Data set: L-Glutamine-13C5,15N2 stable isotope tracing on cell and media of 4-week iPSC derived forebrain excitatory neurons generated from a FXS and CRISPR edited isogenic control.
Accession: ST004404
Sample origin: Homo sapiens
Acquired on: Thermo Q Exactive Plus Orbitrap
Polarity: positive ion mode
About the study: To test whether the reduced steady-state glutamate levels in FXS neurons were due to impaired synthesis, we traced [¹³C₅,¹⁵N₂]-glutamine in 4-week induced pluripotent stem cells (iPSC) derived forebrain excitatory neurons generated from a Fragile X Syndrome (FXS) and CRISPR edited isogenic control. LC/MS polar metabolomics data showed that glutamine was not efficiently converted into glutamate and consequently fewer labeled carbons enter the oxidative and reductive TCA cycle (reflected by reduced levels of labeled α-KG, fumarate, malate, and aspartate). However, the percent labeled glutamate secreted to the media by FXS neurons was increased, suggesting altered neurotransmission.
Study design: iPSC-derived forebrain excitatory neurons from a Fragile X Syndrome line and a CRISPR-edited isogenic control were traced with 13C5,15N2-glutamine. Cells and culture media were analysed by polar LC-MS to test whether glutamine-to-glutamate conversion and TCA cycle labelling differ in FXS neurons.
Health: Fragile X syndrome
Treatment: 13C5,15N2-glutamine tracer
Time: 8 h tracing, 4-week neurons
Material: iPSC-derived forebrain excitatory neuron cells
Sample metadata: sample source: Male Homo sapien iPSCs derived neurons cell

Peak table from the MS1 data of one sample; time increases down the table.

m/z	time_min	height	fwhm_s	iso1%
269.211	3.68	5.1e4	13	-
133.080	3.68	4.7e4	16	-
88.051	3.68	4.4e4	21	-
165.102	3.71	9.7e4	59	-
226.180	3.71	5.7e4	19	-
214.216	3.71	4.7e4	9	-
152.071	3.73	2.3e5	19	-
143.118	3.73	1.1e5	106	-
173.082	3.73	8.2e4	57	-
271.075	3.73	8.2e4	16	-
126.128	3.73	7.9e4	97	-
313.176	3.73	6.7e4	54	-
343.307	3.73	5.5e4	11	-
134.060	3.73	5.1e4	7	-
176.092	3.75	5.7e5	21	-
96.081	3.75	5.2e5	150	-
128.082	3.75	2.5e5	109	-
102.067	3.75	1.7e5	74	-
154.990	3.75	1.3e5	49	-
124.039	3.75	1.1e5	24	-
289.029	3.75	8.1e4	19	-
238.107	3.75	7.7e4	20	-
265.155	3.75	7.4e4	73	-
248.091	3.75	6.8e4	13	-
663.453	3.75	5.4e4	17	-
222.110	3.75	5.3e4	10	-
142.098	3.78	1.3e5	66	-
150.074	3.78	1.1e5	10	-
170.092	3.78	1.1e5	90	-
187.098	3.78	8.6e4	77	-
186.076	3.80	4.8e5	16	-
168.060	3.80	4.7e5	11	-
168.073	3.80	4.3e5	16	-
267.047	3.80	4.0e5	19	-
168.088	3.80	9.7e4	14	-
156.991	3.80	9.4e4	31	-
184.108	3.80	9.3e4	94	-
114.075	3.80	7.2e4	46	-
178.086	3.80	6.6e4	26	-
172.112	3.80	5.9e4	17	-
